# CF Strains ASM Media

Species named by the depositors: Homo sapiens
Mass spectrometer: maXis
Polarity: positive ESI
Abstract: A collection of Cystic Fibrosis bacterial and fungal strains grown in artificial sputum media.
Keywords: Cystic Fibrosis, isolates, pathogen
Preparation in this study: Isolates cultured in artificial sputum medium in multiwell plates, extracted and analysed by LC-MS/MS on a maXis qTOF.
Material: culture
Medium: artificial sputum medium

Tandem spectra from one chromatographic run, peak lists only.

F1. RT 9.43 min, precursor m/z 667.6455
{95.083, 115}
{111.044, 174}
{123.119, 139}
{126.053, 119}
{189.160, 121}
{229.143, 108}
{246.139, 115}
{252.269, 353}
{253.271, 123}
{264.267, 999}
{264.310, 108}
{265.267, 313}
{275.096, 112}
{282.167, 126}
{282.277, 216}
{283.280, 190}
{300.297, 128}
{384.379, 214}
{402.278, 161}
{409.266, 121}
{444.484, 112}
{485.308, 108}
{495.282, 106}
{578.056, 106}
{604.328, 106}
{620.651, 126}
{622.053, 121}
{630.613, 276}
{631.624, 112}
{633.228, 119}
{634.314, 117}
{640.407, 123}
{650.629, 179}
{664.437, 108}
{665.421, 194}
{665.496, 196}

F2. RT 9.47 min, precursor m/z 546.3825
{85.102, 123}
{87.040, 121}
{127.108, 130}
{132.048, 126}
{137.063, 140}
{145.871, 144}
{167.064, 100}
{177.089, 100}
{183.068, 105}
{185.081, 121}
{201.167, 105}
{227.084, 116}
{228.097, 135}
{235.128, 100}
{245.101, 105}
{251.085, 102}
{256.118, 128}
{258.126, 116}
{265.278, 116}
{314.170, 105}
{317.208, 109}
{339.263, 123}
{362.802, 112}
{432.232, 135}
{434.239, 151}
{434.280, 144}
{435.254, 203}
{444.275, 112}
{494.004, 119}
{499.431, 119}
{505.348, 107}
{525.402, 107}
{544.357, 126}
{544.417, 123}
{544.454, 210}
{546.376, 999}

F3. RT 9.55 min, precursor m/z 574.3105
{95.088, 130}
{100.026, 104}
{116.018, 485}
{133.090, 95}
{147.115, 112}
{151.110, 97}
{185.087, 94}
{188.969, 110}
{197.035, 228}
{203.109, 155}
{221.076, 100}
{242.982, 125}
{259.170, 99}
{291.111, 161}
{295.114, 108}
{347.140, 302}
{348.137, 130}
{353.256, 122}
{389.131, 104}
{403.202, 999}
{403.272, 122}
{404.204, 337}
{417.201, 95}
{433.137, 95}
{445.113, 110}
{445.199, 260}
{446.200, 102}
{459.265, 457}
{460.266, 242}
{465.234, 94}
{489.415, 104}
{504.187, 95}
{515.324, 230}
{516.336, 108}
{537.309, 966}
{543.271, 179}

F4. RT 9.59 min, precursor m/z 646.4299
{99.057, 85}
{107.910, 98}
{109.098, 101}
{133.103, 94}
{163.151, 86}
{181.138, 90}
{185.092, 117}
{189.125, 88}
{194.122, 110}
{201.071, 90}
{216.101, 90}
{223.097, 94}
{234.148, 230}
{241.103, 90}
{242.281, 102}
{252.267, 170}
{264.266, 130}
{266.282, 99}
{280.152, 178}
{362.158, 85}
{382.259, 90}
{403.230, 94}
{448.403, 99}
{453.359, 88}
{472.342, 88}
{533.861, 99}
{534.283, 94}
{535.303, 96}
{586.406, 312}
{586.493, 163}
{587.407, 184}
{599.271, 94}
{630.540, 93}
{632.618, 109}
{644.412, 93}
{646.429, 999}

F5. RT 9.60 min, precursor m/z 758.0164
{74.088, 46}
{110.036, 52}
{117.091, 82}
{124.998, 52}
{132.101, 69}
{133.103, 42}
{135.119, 57}
{167.072, 54}
{184.074, 999}
{185.074, 80}
{186.123, 86}
{197.108, 49}
{209.078, 41}
{215.143, 48}
{230.092, 49}
{233.183, 48}
{243.287, 80}
{244.162, 51}
{269.157, 42}
{291.216, 57}
{325.324, 49}
{362.158, 45}
{389.154, 43}
{456.997, 53}
{464.237, 46}
{599.499, 56}
{617.541, 70}
{620.572, 49}
{650.959, 44}
{661.608, 56}
{662.732, 44}
{698.477, 85}
{736.487, 91}
{742.485, 50}
{754.537, 44}
{758.021, 122}

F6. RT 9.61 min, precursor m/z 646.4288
{87.046, 140}
{109.104, 123}
{166.956, 125}
{190.091, 153}
{195.109, 123}
{233.108, 136}
{234.146, 399}
{235.152, 134}
{236.147, 132}
{238.130, 130}
{241.113, 150}
{250.247, 228}
{262.143, 199}
{264.268, 638}
{265.268, 130}
{273.243, 132}
{277.223, 123}
{280.158, 201}
{281.137, 150}
{282.275, 339}
{298.164, 134}
{302.132, 134}
{382.287, 134}
{414.263, 138}
{431.249, 130}
{474.284, 125}
{512.352, 144}
{534.299, 217}
{535.306, 173}
{536.329, 180}
{576.890, 136}
{586.406, 527}
{620.571, 134}
{630.611, 167}
{644.596, 161}
{646.426, 999}

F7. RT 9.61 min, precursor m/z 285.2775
{47.981, 122}
{91.879, 115}
{116.062, 129}
{118.971, 162}
{134.008, 111}
{134.068, 91}
{146.059, 279}
{147.042, 100}
{147.070, 377}
{159.064, 86}
{162.053, 95}
{174.055, 135}
{175.065, 736}
{176.077, 109}
{179.110, 109}
{185.089, 91}
{186.054, 999}
{186.089, 162}
{187.056, 326}
{188.068, 357}
{189.081, 217}
{190.058, 171}
{199.060, 137}
{200.081, 133}
{201.076, 77}
{202.084, 104}
{204.106, 82}
{208.894, 120}
{210.884, 144}
{212.060, 102}
{212.901, 100}
{215.093, 111}
{216.093, 104}
{226.093, 104}
{228.896, 113}
{230.119, 93}

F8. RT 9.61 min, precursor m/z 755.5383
{117.091, 736}
{118.097, 183}
{119.096, 145}
{124.083, 199}
{143.811, 183}
{149.057, 196}
{157.104, 145}
{175.133, 281}
{184.075, 999}
{186.122, 483}
{187.131, 150}
{215.144, 315}
{215.204, 201}
{233.178, 276}
{242.283, 212}
{244.178, 145}
{271.710, 181}
{273.184, 214}
{274.183, 160}
{281.159, 155}
{291.210, 152}
{292.225, 284}
{312.319, 157}
{331.236, 188}
{353.260, 258}
{354.299, 168}
{355.283, 183}
{371.256, 155}
{393.306, 142}
{413.289, 170}
{435.283, 168}
{436.243, 196}
{512.185, 145}
{603.404, 168}
{616.478, 175}
{736.492, 170}

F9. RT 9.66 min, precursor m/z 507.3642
{81.072, 159}
{109.102, 209}
{111.079, 135}
{123.121, 178}
{132.107, 162}
{139.132, 184}
{152.060, 187}
{157.131, 162}
{174.147, 145}
{181.132, 151}
{182.075, 145}
{188.071, 137}
{195.081, 156}
{195.099, 151}
{200.091, 143}
{228.957, 167}
{247.022, 184}
{251.116, 156}
{263.112, 129}
{310.313, 129}
{311.301, 132}
{313.276, 135}
{314.285, 145}
{325.033, 126}
{335.196, 132}
{341.294, 126}
{349.239, 126}
{413.264, 151}
{437.244, 140}
{463.339, 143}
{489.415, 145}
{492.736, 137}
{505.276, 143}
{505.398, 129}
{505.714, 135}
{507.364, 999}

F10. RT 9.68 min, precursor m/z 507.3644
{107.097, 114}
{111.077, 133}
{132.102, 133}
{145.051, 130}
{149.125, 185}
{161.136, 156}
{166.096, 114}
{174.075, 121}
{175.067, 97}
{189.163, 125}
{195.095, 114}
{207.088, 133}
{207.125, 116}
{219.978, 102}
{220.131, 107}
{231.169, 97}
{239.174, 128}
{254.253, 154}
{282.286, 118}
{293.174, 116}
{313.269, 185}
{323.229, 114}
{348.289, 111}
{360.125, 109}
{372.355, 137}
{405.309, 107}
{429.310, 107}
{463.345, 308}
{464.352, 102}
{465.239, 130}
{469.382, 142}
{489.243, 130}
{491.457, 130}
{496.755, 137}
{504.295, 123}
{507.363, 999}

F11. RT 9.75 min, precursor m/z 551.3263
{75.875, 55}
{109.101, 64}
{137.095, 73}
{138.102, 51}
{171.070, 58}
{177.073, 50}
{207.122, 56}
{217.177, 51}
{234.120, 47}
{235.207, 51}
{236.129, 111}
{249.157, 50}
{252.272, 78}
{254.139, 65}
{255.143, 50}
{262.256, 51}
{264.271, 128}
{265.278, 49}
{278.288, 47}
{279.163, 55}
{280.261, 102}
{282.281, 101}
{284.298, 50}
{307.100, 47}
{310.310, 49}
{391.280, 165}
{403.355, 50}
{434.090, 50}
{497.864, 47}
{530.563, 60}
{532.529, 85}
{535.548, 53}
{537.500, 59}
{549.310, 56}
{549.419, 72}
{551.326, 999}

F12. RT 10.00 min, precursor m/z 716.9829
{87.044, 342}
{117.094, 99}
{145.090, 157}
{157.124, 167}
{166.097, 101}
{174.913, 104}
{175.133, 170}
{184.072, 789}
{185.073, 112}
{190.129, 109}
{200.119, 106}
{203.130, 187}
{229.137, 96}
{234.175, 99}
{242.163, 103}
{261.167, 179}
{264.268, 117}
{278.247, 103}
{308.296, 98}
{320.203, 106}
{325.180, 98}
{380.982, 96}
{399.238, 107}
{417.243, 174}
{438.370, 114}
{465.347, 96}
{504.334, 116}
{524.527, 101}
{574.489, 98}
{575.509, 194}
{577.517, 999}
{578.518, 693}
{579.541, 144}
{591.386, 159}
{622.301, 101}
{714.614, 107}

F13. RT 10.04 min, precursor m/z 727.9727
{87.045, 522}
{117.094, 222}
{133.089, 183}
{145.090, 264}
{175.130, 339}
{184.073, 297}
{200.123, 576}
{203.128, 387}
{204.128, 195}
{215.178, 183}
{230.144, 234}
{250.210, 180}
{258.156, 207}
{261.167, 279}
{277.214, 234}
{287.184, 258}
{287.683, 390}
{288.226, 195}
{418.263, 189}
{475.341, 195}
{501.307, 195}
{586.311, 183}
{589.482, 516}
{591.527, 690}
{605.551, 252}
{606.547, 207}
{627.524, 279}
{628.521, 183}
{629.534, 186}
{666.480, 405}
{685.434, 591}
{686.432, 330}
{686.469, 222}
{711.497, 198}
{725.551, 999}
{727.979, 432}

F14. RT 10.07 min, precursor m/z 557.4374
{82.047, 190}
{95.089, 142}
{109.106, 97}
{132.100, 113}
{253.165, 105}
{264.268, 253}
{265.276, 180}
{266.264, 85}
{267.282, 115}
{275.083, 105}
{280.267, 97}
{281.053, 93}
{282.274, 97}
{283.303, 158}
{284.157, 89}
{298.275, 95}
{303.308, 95}
{311.298, 93}
{313.252, 116}
{319.304, 109}
{334.110, 89}
{357.062, 103}
{359.195, 132}
{401.243, 85}
{411.412, 83}
{451.283, 122}
{457.304, 138}
{496.349, 111}
{497.397, 95}
{514.465, 115}
{515.304, 89}
{517.441, 85}
{554.308, 105}
{554.570, 120}
{554.912, 101}
{557.437, 999}

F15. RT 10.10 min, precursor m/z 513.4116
{83.048, 35}
{95.081, 32}
{100.036, 31}
{123.117, 39}
{124.121, 32}
{163.153, 35}
{189.089, 32}
{203.182, 29}
{207.031, 48}
{209.127, 32}
{215.131, 37}
{222.153, 33}
{225.108, 30}
{229.240, 34}
{240.304, 48}
{256.265, 36}
{269.239, 32}
{282.234, 33}
{283.176, 36}
{283.263, 33}
{312.808, 46}
{330.807, 39}
{341.295, 29}
{363.825, 34}
{395.169, 32}
{395.308, 44}
{397.362, 30}
{411.335, 32}
{417.247, 30}
{420.330, 32}
{424.805, 36}
{453.409, 31}
{457.284, 30}
{474.361, 31}
{510.662, 33}
{513.410, 999}

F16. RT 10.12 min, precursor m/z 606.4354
{98.983, 98}
{109.100, 98}
{149.133, 95}
{184.093, 89}
{189.130, 107}
{192.033, 92}
{192.177, 94}
{217.121, 110}
{219.141, 92}
{249.182, 116}
{250.247, 105}
{257.255, 94}
{263.161, 176}
{264.274, 95}
{276.158, 110}
{304.152, 200}
{309.327, 161}
{318.193, 100}
{322.162, 999}
{323.174, 223}
{331.227, 92}
{374.261, 95}
{389.297, 105}
{419.373, 97}
{421.362, 92}
{425.411, 95}
{434.288, 202}
{435.298, 90}
{436.306, 126}
{457.348, 140}
{564.340, 95}
{585.482, 98}
{588.367, 103}
{603.411, 160}
{604.408, 158}
{604.574, 157}

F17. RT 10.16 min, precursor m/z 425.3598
{85.065, 80}
{86.097, 43}
{100.112, 35}
{111.934, 65}
{120.086, 57}
{131.088, 61}
{133.099, 66}
{141.088, 88}
{158.154, 67}
{165.002, 80}
{167.118, 60}
{172.044, 74}
{174.055, 47}
{213.162, 55}
{235.070, 34}
{238.972, 51}
{251.192, 69}
{252.870, 42}
{265.261, 86}
{280.263, 43}
{284.338, 43}
{340.982, 39}
{347.073, 52}
{354.291, 72}
{369.336, 70}
{370.253, 36}
{422.374, 31}
{423.323, 64}
{425.358, 999}

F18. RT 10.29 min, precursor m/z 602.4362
{87.045, 107}
{95.085, 123}
{105.068, 115}
{132.105, 87}
{135.085, 93}
{146.027, 98}
{153.130, 116}
{177.126, 107}
{207.074, 115}
{225.076, 87}
{226.087, 115}
{234.150, 100}
{247.163, 92}
{264.267, 161}
{283.266, 115}
{288.935, 108}
{314.276, 103}
{315.228, 95}
{327.180, 97}
{354.082, 115}
{363.173, 93}
{378.182, 103}
{414.229, 90}
{434.326, 95}
{488.300, 144}
{490.316, 230}
{491.314, 105}
{505.290, 93}
{535.203, 110}
{536.413, 89}
{593.160, 118}
{599.451, 95}
{599.592, 95}
{600.417, 105}
{600.434, 107}
{602.439, 999}

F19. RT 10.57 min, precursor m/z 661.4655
{95.089, 125}
{98.030, 98}
{109.104, 192}
{117.091, 120}
{123.119, 95}
{155.101, 96}
{161.131, 105}
{173.151, 110}
{195.097, 386}
{208.133, 101}
{213.104, 111}
{252.273, 122}
{254.241, 113}
{264.267, 233}
{264.850, 101}
{264.986, 127}
{351.286, 140}
{379.339, 106}
{405.219, 167}
{429.278, 111}
{439.205, 105}
{467.379, 132}
{489.351, 149}
{495.167, 96}
{495.265, 228}
{523.362, 96}
{523.473, 245}
{524.485, 145}
{548.375, 108}
{549.451, 93}
{550.453, 93}
{589.341, 123}
{615.092, 110}
{641.947, 98}
{659.354, 103}
{661.462, 999}

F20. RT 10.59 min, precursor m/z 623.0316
{118.008, 86}
{147.014, 92}
{241.044, 79}
{253.840, 77}
{264.268, 300}
{268.300, 118}
{329.954, 82}
{331.958, 98}
{332.952, 124}
{338.345, 77}
{351.955, 98}
{352.943, 167}
{371.984, 83}
{373.974, 76}
{393.965, 151}
{394.041, 84}
{401.127, 77}
{413.971, 111}
{415.972, 293}
{455.205, 76}
{455.984, 309}
{456.980, 92}
{457.057, 92}
{458.978, 92}
{475.997, 271}
{477.004, 104}
{477.988, 324}
{492.278, 95}
{540.004, 867}
{540.105, 82}
{541.000, 228}
{558.019, 485}
{559.030, 77}
{619.360, 149}
{620.368, 106}
{623.033, 999}

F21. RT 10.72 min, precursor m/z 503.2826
{110.034, 153}
{132.084, 184}
{136.050, 153}
{137.135, 167}
{143.088, 303}
{189.087, 181}
{193.093, 192}
{237.141, 153}
{243.291, 130}
{255.155, 122}
{256.000, 150}
{256.997, 110}
{257.019, 153}
{279.266, 105}
{295.090, 144}
{297.212, 125}
{300.800, 108}
{315.091, 139}
{322.077, 127}
{334.299, 156}
{341.181, 156}
{341.218, 122}
{343.303, 116}
{353.066, 99}
{368.096, 212}
{400.252, 108}
{444.183, 167}
{457.284, 320}
{458.294, 167}
{462.381, 147}
{478.679, 161}
{489.324, 105}
{501.313, 130}
{501.367, 192}
{501.513, 184}
{503.283, 999}

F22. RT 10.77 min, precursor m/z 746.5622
{87.021, 132}
{124.959, 153}
{141.125, 153}
{157.124, 204}
{164.153, 168}
{175.166, 182}
{183.969, 134}
{184.073, 999}
{184.103, 146}
{185.095, 132}
{197.035, 122}
{232.905, 127}
{251.131, 153}
{265.258, 177}
{267.272, 120}
{271.209, 117}
{282.280, 163}
{306.818, 110}
{322.152, 113}
{341.305, 125}
{341.335, 117}
{391.357, 127}
{393.239, 122}
{412.957, 113}
{463.273, 129}
{603.532, 204}
{604.530, 117}
{605.547, 525}
{605.608, 117}
{606.548, 254}
{616.497, 125}
{633.553, 115}
{646.527, 132}
{693.917, 117}
{743.532, 113}
{743.565, 115}

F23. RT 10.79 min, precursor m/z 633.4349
{82.067, 144}
{109.100, 127}
{165.124, 108}
{181.082, 110}
{184.206, 102}
{219.780, 139}
{235.112, 106}
{238.965, 117}
{241.060, 117}
{252.268, 275}
{254.754, 102}
{258.937, 150}
{264.268, 999}
{265.275, 114}
{266.275, 108}
{268.300, 98}
{277.216, 191}
{281.246, 96}
{282.284, 160}
{283.279, 100}
{317.264, 108}
{324.363, 98}
{340.124, 104}
{351.242, 104}
{355.264, 98}
{368.388, 123}
{457.349, 115}
{525.219, 110}
{525.324, 106}
{549.455, 114}
{566.358, 123}
{588.607, 127}
{618.428, 102}
{631.396, 250}
{631.470, 171}
{633.430, 314}

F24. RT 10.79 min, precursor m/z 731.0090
{87.045, 137}
{99.080, 150}
{158.129, 160}
{173.113, 166}
{177.115, 336}
{184.074, 999}
{193.161, 137}
{206.139, 145}
{210.809, 145}
{215.163, 280}
{233.214, 155}
{235.164, 173}
{237.067, 135}
{238.100, 145}
{248.166, 142}
{249.132, 155}
{265.255, 158}
{274.219, 189}
{275.920, 140}
{292.228, 168}
{322.215, 168}
{360.141, 142}
{370.245, 168}
{383.208, 168}
{443.089, 135}
{478.957, 142}
{493.186, 150}
{513.009, 135}
{517.530, 150}
{551.157, 145}
{589.539, 132}
{591.530, 683}
{592.535, 368}
{631.613, 150}
{649.396, 132}
{728.645, 145}

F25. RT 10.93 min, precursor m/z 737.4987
{101.061, 117}
{105.075, 81}
{120.969, 92}
{124.125, 99}
{133.082, 85}
{137.130, 82}
{164.005, 82}
{175.134, 93}
{184.073, 999}
{190.969, 81}
{193.093, 77}
{243.210, 72}
{286.218, 82}
{305.288, 80}
{350.169, 77}
{511.258, 150}
{554.387, 73}
{569.335, 80}
{576.542, 88}
{589.477, 88}
{593.538, 78}
{593.577, 73}
{597.475, 100}
{598.487, 81}
{599.495, 69}
{603.888, 72}
{606.402, 75}
{623.385, 125}
{678.686, 72}
{679.450, 145}
{679.487, 75}
{689.443, 73}
{695.463, 78}
{735.448, 381}
{735.484, 209}
{737.499, 81}

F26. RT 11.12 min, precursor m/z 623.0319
{101.083, 121}
{138.103, 137}
{144.076, 138}
{167.020, 156}
{168.968, 130}
{178.107, 133}
{209.035, 126}
{239.098, 153}
{264.269, 747}
{264.298, 227}
{265.274, 256}
{282.282, 186}
{287.943, 137}
{288.963, 128}
{289.948, 131}
{331.952, 199}
{351.956, 294}
{353.948, 131}
{391.977, 192}
{393.970, 328}
{413.977, 172}
{415.978, 238}
{432.092, 220}
{455.989, 351}
{475.996, 452}
{477.990, 371}
{520.005, 135}
{540.007, 999}
{541.006, 250}
{558.015, 447}
{618.623, 133}
{619.370, 277}
{620.364, 309}
{620.652, 211}
{621.373, 142}
{623.030, 772}

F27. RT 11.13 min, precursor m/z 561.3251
{115.072, 110}
{192.144, 94}
{193.192, 94}
{226.124, 114}
{232.927, 120}
{244.132, 80}
{247.313, 114}
{250.257, 82}
{252.157, 84}
{264.256, 74}
{281.290, 92}
{282.278, 467}
{284.261, 100}
{299.312, 142}
{309.323, 98}
{310.311, 188}
{323.091, 114}
{327.351, 118}
{362.337, 92}
{429.032, 114}
{433.349, 118}
{446.827, 94}
{457.272, 104}
{487.531, 116}
{493.391, 98}
{514.871, 90}
{515.330, 264}
{516.310, 104}
{530.528, 100}
{540.468, 78}
{543.319, 102}
{558.499, 200}
{559.309, 114}
{559.382, 487}
{559.514, 513}
{561.321, 999}

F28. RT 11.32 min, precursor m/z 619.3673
{61.035, 203}
{152.102, 208}
{177.139, 258}
{185.081, 298}
{199.131, 303}
{233.910, 353}
{248.919, 226}
{252.207, 235}
{254.279, 230}
{264.274, 393}
{284.284, 244}
{288.010, 258}
{333.952, 253}
{351.957, 244}
{353.957, 253}
{366.979, 217}
{371.971, 203}
{374.931, 221}
{393.971, 398}
{415.983, 344}
{417.048, 276}
{423.020, 289}
{423.347, 235}
{455.984, 262}
{477.992, 276}
{478.997, 208}
{482.343, 217}
{493.995, 203}
{526.441, 221}
{537.242, 244}
{540.005, 999}
{558.012, 335}
{559.510, 240}
{576.308, 325}
{617.575, 353}
{619.368, 791}

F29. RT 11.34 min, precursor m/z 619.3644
{109.111, 192}
{121.096, 159}
{123.042, 208}
{166.959, 162}
{235.092, 171}
{245.942, 177}
{264.262, 284}
{264.285, 168}
{267.123, 186}
{274.948, 165}
{282.274, 168}
{283.280, 199}
{288.949, 177}
{305.191, 186}
{351.960, 199}
{371.233, 165}
{382.299, 186}
{393.971, 168}
{396.966, 189}
{415.961, 226}
{424.379, 165}
{455.987, 260}
{475.994, 247}
{477.991, 269}
{478.988, 171}
{493.267, 189}
{493.391, 177}
{496.978, 159}
{497.998, 168}
{525.571, 165}
{540.006, 987}
{541.007, 199}
{543.990, 217}
{558.019, 562}
{560.527, 159}
{619.368, 999}

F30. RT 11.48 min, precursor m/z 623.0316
{133.100, 149}
{140.107, 131}
{147.115, 124}
{184.887, 127}
{264.264, 131}
{277.210, 204}
{282.277, 142}
{290.927, 213}
{298.937, 169}
{330.023, 135}
{331.952, 231}
{335.175, 133}
{352.938, 142}
{386.332, 124}
{413.973, 171}
{421.407, 129}
{439.198, 169}
{440.203, 160}
{455.979, 127}
{475.993, 273}
{477.988, 284}
{478.957, 138}
{495.260, 406}
{496.262, 186}
{540.007, 999}
{541.011, 262}
{551.333, 260}
{552.328, 253}
{558.011, 244}
{585.786, 144}
{589.081, 153}
{607.390, 246}
{620.383, 142}
{621.374, 186}
{621.451, 160}
{623.030, 610}

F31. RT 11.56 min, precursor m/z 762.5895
{106.966, 85}
{157.125, 130}
{164.005, 116}
{184.075, 999}
{215.146, 125}
{221.138, 114}
{226.943, 114}
{234.181, 110}
{260.126, 89}
{288.200, 132}
{315.183, 148}
{362.193, 143}
{430.911, 94}
{514.826, 89}
{520.335, 98}
{523.018, 141}
{533.329, 96}
{538.341, 132}
{568.315, 132}
{569.301, 87}
{575.488, 123}
{579.994, 150}
{620.563, 154}
{624.476, 107}
{646.898, 87}
{647.773, 87}
{650.473, 154}
{651.464, 130}
{651.523, 101}
{656.637, 123}
{675.449, 96}
{693.542, 89}
{727.435, 112}
{758.655, 89}
{760.578, 92}
{762.583, 418}

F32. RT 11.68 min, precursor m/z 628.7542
{107.969, 357}
{157.119, 406}
{166.102, 463}
{185.114, 552}
{189.075, 471}
{207.154, 731}
{233.190, 495}
{244.168, 585}
{245.226, 430}
{251.192, 422}
{258.161, 414}
{273.180, 585}
{275.142, 471}
{313.271, 999}
{315.136, 463}
{319.215, 382}
{353.271, 463}
{354.277, 463}
{354.984, 357}
{355.059, 374}
{369.378, 382}
{389.300, 463}
{391.240, 577}
{421.370, 520}
{498.410, 479}
{509.365, 366}
{530.373, 617}
{560.333, 366}
{575.508, 366}
{586.450, 569}
{586.501, 414}
{587.435, 455}
{611.916, 503}
{625.305, 861}
{626.489, 382}
{626.628, 479}

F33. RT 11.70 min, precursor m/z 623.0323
{161.131, 250}
{163.934, 303}
{175.132, 317}
{177.131, 274}
{246.916, 288}
{253.114, 245}
{264.270, 235}
{265.265, 303}
{268.916, 235}
{269.934, 235}
{271.996, 231}
{289.941, 317}
{331.224, 298}
{349.953, 245}
{351.961, 235}
{356.961, 250}
{374.011, 250}
{393.981, 346}
{409.226, 245}
{415.979, 255}
{431.989, 240}
{435.263, 259}
{437.218, 322}
{455.993, 514}
{475.994, 423}
{478.984, 360}
{496.008, 259}
{523.459, 298}
{523.986, 283}
{540.008, 994}
{541.020, 365}
{558.022, 447}
{619.370, 432}
{619.513, 283}
{620.368, 461}
{623.030, 999}

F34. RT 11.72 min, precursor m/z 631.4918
{97.062, 69}
{99.084, 80}
{137.146, 72}
{138.905, 70}
{140.960, 77}
{143.016, 75}
{147.120, 76}
{222.879, 77}
{257.251, 83}
{296.978, 81}
{299.061, 70}
{319.223, 192}
{320.227, 91}
{339.278, 70}
{375.261, 110}
{418.018, 70}
{418.249, 319}
{419.256, 76}
{474.312, 999}
{475.316, 320}
{476.317, 175}
{514.144, 76}
{518.974, 83}
{526.952, 79}
{530.376, 728}
{531.381, 184}
{561.510, 88}
{570.063, 95}
{585.409, 84}
{585.540, 89}
{586.437, 420}
{586.494, 110}
{587.444, 179}
{589.447, 72}
{592.453, 72}
{631.488, 512}

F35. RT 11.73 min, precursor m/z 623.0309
{116.980, 243}
{208.966, 225}
{209.135, 232}
{220.025, 198}
{229.140, 225}
{233.050, 225}
{246.979, 239}
{253.120, 255}
{264.260, 340}
{269.937, 236}
{279.232, 191}
{282.277, 217}
{331.950, 206}
{340.355, 213}
{351.959, 213}
{408.948, 206}
{413.985, 225}
{415.978, 326}
{445.293, 337}
{455.997, 232}
{461.508, 243}
{476.002, 311}
{477.987, 442}
{484.835, 232}
{496.003, 307}
{540.005, 588}
{541.013, 329}
{558.020, 288}
{560.013, 232}
{561.986, 195}
{565.299, 266}
{585.391, 198}
{592.095, 255}
{619.448, 195}
{620.369, 419}
{623.024, 999}

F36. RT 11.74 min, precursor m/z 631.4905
{175.134, 109}
{225.087, 107}
{234.141, 124}
{264.268, 91}
{273.246, 111}
{285.176, 93}
{299.271, 87}
{306.170, 89}
{313.275, 83}
{314.297, 95}
{319.236, 101}
{347.255, 95}
{375.267, 93}
{404.010, 85}
{418.243, 130}
{460.479, 99}
{474.313, 999}
{474.375, 111}
{475.319, 239}
{476.328, 211}
{505.321, 83}
{510.729, 101}
{518.498, 83}
{519.359, 107}
{530.372, 415}
{531.380, 174}
{532.359, 101}
{534.977, 126}
{569.029, 83}
{576.489, 103}
{585.403, 101}
{585.539, 132}
{586.441, 249}
{587.443, 227}
{601.408, 116}
{631.490, 361}

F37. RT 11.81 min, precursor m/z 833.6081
{84.866, 116}
{87.042, 143}
{99.078, 93}
{143.071, 108}
{157.122, 123}
{205.136, 112}
{209.116, 100}
{221.079, 139}
{221.118, 96}
{254.181, 127}
{255.149, 143}
{260.155, 98}
{265.074, 100}
{265.265, 114}
{267.087, 125}
{280.147, 91}
{283.083, 98}
{285.096, 266}
{286.097, 112}
{298.320, 116}
{308.290, 102}
{348.286, 91}
{397.221, 106}
{414.280, 125}
{422.248, 133}
{438.375, 89}
{443.270, 141}
{458.286, 120}
{607.416, 108}
{666.499, 104}
{680.474, 98}
{689.663, 162}
{721.472, 93}
{769.016, 98}
{831.593, 455}
{833.610, 999}

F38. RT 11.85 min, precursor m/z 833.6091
{87.044, 103}
{117.088, 105}
{139.036, 78}
{157.124, 76}
{175.084, 72}
{183.102, 132}
{184.080, 101}
{190.878, 128}
{225.180, 140}
{229.140, 134}
{249.076, 91}
{267.088, 107}
{267.929, 109}
{273.204, 138}
{285.099, 145}
{286.093, 91}
{322.212, 76}
{334.130, 99}
{359.203, 85}
{374.823, 93}
{397.239, 91}
{398.226, 83}
{462.389, 97}
{517.368, 76}
{549.340, 83}
{551.574, 91}
{661.459, 76}
{678.469, 95}
{717.315, 95}
{776.592, 93}
{778.521, 74}
{801.624, 93}
{802.801, 97}
{807.991, 78}
{831.596, 572}
{833.609, 999}

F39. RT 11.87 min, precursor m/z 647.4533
{95.087, 74}
{161.128, 93}
{215.788, 87}
{264.268, 147}
{292.171, 78}
{344.254, 99}
{347.255, 87}
{360.824, 75}
{403.352, 70}
{425.276, 67}
{479.262, 125}
{482.265, 91}
{496.424, 71}
{506.435, 89}
{531.250, 81}
{535.331, 167}
{536.342, 80}
{576.503, 73}
{577.498, 264}
{578.491, 109}
{591.387, 103}
{592.403, 161}
{594.395, 70}
{599.339, 71}
{607.445, 67}
{608.417, 999}
{609.418, 228}
{616.088, 87}
{626.369, 68}
{628.540, 68}
{629.881, 93}
{644.377, 125}
{645.149, 78}
{645.486, 109}
{645.527, 99}
{645.610, 122}

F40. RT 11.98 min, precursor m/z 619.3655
{97.066, 194}
{103.057, 209}
{113.053, 178}
{125.992, 244}
{191.956, 194}
{220.013, 166}
{239.236, 205}
{242.283, 225}
{257.111, 209}
{289.947, 228}
{290.952, 197}
{297.983, 283}
{311.003, 174}
{354.930, 174}
{358.152, 190}
{372.950, 178}
{393.967, 252}
{413.965, 314}
{457.983, 298}
{470.369, 360}
{474.265, 186}
{477.995, 170}
{489.433, 178}
{540.006, 732}
{541.000, 178}
{545.544, 182}
{558.020, 372}
{558.110, 271}
{560.516, 201}
{573.365, 376}
{578.442, 240}
{601.784, 213}
{617.445, 194}
{617.500, 170}
{617.566, 197}
{619.365, 999}
